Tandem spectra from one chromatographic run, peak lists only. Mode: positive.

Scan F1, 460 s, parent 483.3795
111.116 1
123.083 1
133.083 1
135.115 2
153.127 2
209.115 1
311.293 2
478.400 1
481.359 11
483.380 100

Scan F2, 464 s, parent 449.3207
101.056 16
125.100 16
141.125 40
160.120 13
191.104 15
284.265 16
303.144 14
321.239 17
385.353 13
449.326 100

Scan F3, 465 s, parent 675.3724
193.050 3
233.180 3
265.132 3
282.103 3
312.293 4
555.421 8
556.434 7
595.409 3
673.495 4
675.372 100

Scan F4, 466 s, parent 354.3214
107.054 15
117.069 9
131.085 12
199.132 8
295.162 8
313.292 26
316.143 8
331.303 100
332.307 24
354.323 81

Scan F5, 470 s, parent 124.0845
83.057 4
124.086 100

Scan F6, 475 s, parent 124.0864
95.049 6
124.086 100

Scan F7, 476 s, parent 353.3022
113.084 10
117.071 10
131.089 10
132.089 12
295.185 10
295.278 14
313.292 32
331.302 95
332.303 11
353.303 100

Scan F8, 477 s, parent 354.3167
99.060 11
147.086 18
149.095 10
231.128 8
261.226 10
313.290 21
331.303 100
332.304 30
337.310 8
354.315 95

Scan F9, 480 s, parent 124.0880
123.132 2
123.230 3
123.276 4
124.035 21
124.087 100
124.493 3

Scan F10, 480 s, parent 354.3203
95.015 9
117.068 8
147.080 11
284.294 16
295.280 7
313.289 16
314.296 12
331.304 100
332.304 15
354.319 93

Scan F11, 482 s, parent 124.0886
123.058 3
123.097 2
124.037 12
124.086 100

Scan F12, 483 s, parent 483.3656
89.060 2
94.072 2
119.093 3
168.044 2
193.120 2
209.112 2
481.202 2
481.366 25
481.423 2
483.366 100

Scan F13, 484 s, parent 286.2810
90.061 100
93.073 86
99.082 100
101.059 97
112.120 80
123.046 92
127.147 95
184.083 83
215.891 96
265.259 100

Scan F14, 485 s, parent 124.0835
123.093 5
123.963 3
124.037 11
124.087 100

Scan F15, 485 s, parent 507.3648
175.109 9
195.094 12
229.177 7
301.158 8
311.298 40
313.273 9
389.343 6
395.163 6
505.237 9
507.362 100

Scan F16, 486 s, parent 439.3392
143.106 1
147.114 1
181.080 2
186.156 2
191.174 1
193.082 2
229.187 1
326.297 1
437.336 12
439.340 100

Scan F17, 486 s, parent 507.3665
127.078 5
131.070 5
151.109 5
168.084 4
311.107 6
311.297 10
345.207 5
488.390 5
505.357 8
507.365 100

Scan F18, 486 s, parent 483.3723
181.125 9
209.084 8
224.105 8
227.121 8
241.188 10
277.155 10
467.368 6
468.373 9
481.239 7
481.362 100

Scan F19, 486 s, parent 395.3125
97.098 8
127.112 8
181.092 9
339.304 12
363.162 8
377.285 10
377.328 9
378.342 8
393.296 20
395.316 100

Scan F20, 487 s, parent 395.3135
245.149 8
263.153 8
276.118 7
301.195 6
337.307 7
361.238 6
375.181 6
393.189 10
393.298 9
395.313 100

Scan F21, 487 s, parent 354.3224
111.117 12
131.089 10
233.198 8
313.290 33
314.291 7
331.302 100
332.306 23
333.304 9
349.308 7
354.319 69

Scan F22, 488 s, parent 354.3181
93.038 6
113.036 6
131.090 9
172.083 7
313.296 19
314.291 7
331.300 91
332.309 38
333.305 7
354.319 100

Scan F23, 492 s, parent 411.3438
95.087 14
97.099 13
119.078 8
143.081 10
177.124 15
200.104 9
320.134 8
355.218 8
409.295 8
411.340 100

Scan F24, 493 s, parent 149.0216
121.027 14
149.025 100

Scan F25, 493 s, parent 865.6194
134.090 4
169.036 4
189.109 4
475.336 9
476.352 4
477.350 4
478.357 3
861.665 6
862.696 4
865.625 100

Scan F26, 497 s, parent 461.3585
103.040 7
125.098 8
137.133 6
149.130 6
205.123 11
271.249 6
417.354 6
421.261 5
459.305 8
461.359 100

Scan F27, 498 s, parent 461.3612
97.062 9
99.047 8
109.095 7
124.036 7
184.071 8
203.180 8
205.119 11
265.207 10
426.366 8
461.357 100

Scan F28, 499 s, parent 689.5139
124.088 3
261.117 3
267.161 2
284.272 3
347.180 3
685.581 2
686.570 6
687.499 9
687.578 3
689.517 100

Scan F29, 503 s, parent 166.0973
148.091 7
166.098 100

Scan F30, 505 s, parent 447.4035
107.072 18
133.089 41
141.168 17
195.123 44
284.810 14
288.185 12
307.070 14
385.377 16
445.336 15
447.400 100

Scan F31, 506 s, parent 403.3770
86.094 19
90.981 27
109.099 16
133.082 15
149.023 27
151.097 100
187.147 18
266.152 21
401.300 24
403.382 79

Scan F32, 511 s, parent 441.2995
110.107 5
147.115 4
180.192 3
217.192 8
219.100 3
285.227 4
285.257 4
316.156 3
425.375 11
441.298 100

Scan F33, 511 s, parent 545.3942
125.081 8
175.014 10
185.115 27
249.223 8
261.111 8
265.080 82
266.081 9
405.238 90
406.242 10
545.393 100

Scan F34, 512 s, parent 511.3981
107.084 5
167.113 6
175.014 12
193.122 5
282.171 7
335.248 6
407.402 6
453.332 6
509.400 6
511.398 100

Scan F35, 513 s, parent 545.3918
125.073 2
133.084 2
157.119 2
185.114 23
265.080 42
266.084 11
289.173 2
405.239 42
406.242 8
545.392 100

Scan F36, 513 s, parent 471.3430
93.069 6
97.101 7
175.018 14
176.020 7
215.105 25
315.181 12
395.367 6
455.317 7
469.389 9
471.348 100

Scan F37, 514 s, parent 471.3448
175.016 25
187.101 6
196.108 8
215.772 6
217.104 7
410.365 6
427.318 7
468.373 7
469.382 10
471.342 100

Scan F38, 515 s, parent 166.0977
107.058 3
124.086 26
125.086 4
148.090 7
166.095 100

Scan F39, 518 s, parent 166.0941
84.962 3
124.086 22
126.070 5
166.098 100

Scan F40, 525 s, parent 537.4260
110.096 15
118.071 16
145.122 19
157.099 18
167.065 15
243.096 35
383.264 65
397.269 21
535.398 24
537.430 100

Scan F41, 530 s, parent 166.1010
107.052 2
124.087 14
135.053 3
148.085 4
149.076 3
164.061 3
166.098 100

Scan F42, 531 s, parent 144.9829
86.039 21
103.955 11
104.044 28
121.966 100
144.980 86

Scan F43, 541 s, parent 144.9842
85.039 18
101.059 7
103.954 18
104.049 28
104.076 14
121.965 100
144.981 87

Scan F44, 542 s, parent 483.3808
121.097 6
150.079 5
226.215 4
227.144 21
228.141 6
234.110 4
277.206 4
282.273 5
325.170 4
483.377 100

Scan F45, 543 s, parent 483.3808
129.061 4
157.065 6
169.108 5
190.900 5
212.043 5
227.138 12
337.902 4
339.285 4
352.138 4
483.381 100

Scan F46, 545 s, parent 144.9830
103.953 12
104.046 18
121.967 100
131.965 14
144.981 80

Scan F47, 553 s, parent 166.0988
124.086 19
125.078 5
148.083 2
166.097 100

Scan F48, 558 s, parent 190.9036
87.016 100
99.123 42
107.063 23
119.050 40
136.087 79
146.977 47
148.005 48
149.076 27

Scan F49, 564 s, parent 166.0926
124.087 100
125.083 22
125.159 3
148.088 7
149.076 12

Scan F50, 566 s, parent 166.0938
83.055 11
107.049 17
108.999 20
124.087 100
124.981 4
125.068 19
125.091 13
151.016 14

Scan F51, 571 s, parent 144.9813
85.035 11
100.114 11
103.050 15
103.957 31
104.039 13
117.929 9
117.976 16
118.074 11
121.964 70
144.980 100

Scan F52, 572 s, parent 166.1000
122.070 3
124.088 28
125.068 9
166.097 100

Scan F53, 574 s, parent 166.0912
105.053 3
124.085 100
125.072 20
149.077 9
151.011 12

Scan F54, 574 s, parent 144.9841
85.036 8
102.068 7
103.953 12
104.049 4
121.965 100
131.962 8
144.985 84

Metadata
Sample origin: Homo sapiens
Mass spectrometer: maXis
Preparation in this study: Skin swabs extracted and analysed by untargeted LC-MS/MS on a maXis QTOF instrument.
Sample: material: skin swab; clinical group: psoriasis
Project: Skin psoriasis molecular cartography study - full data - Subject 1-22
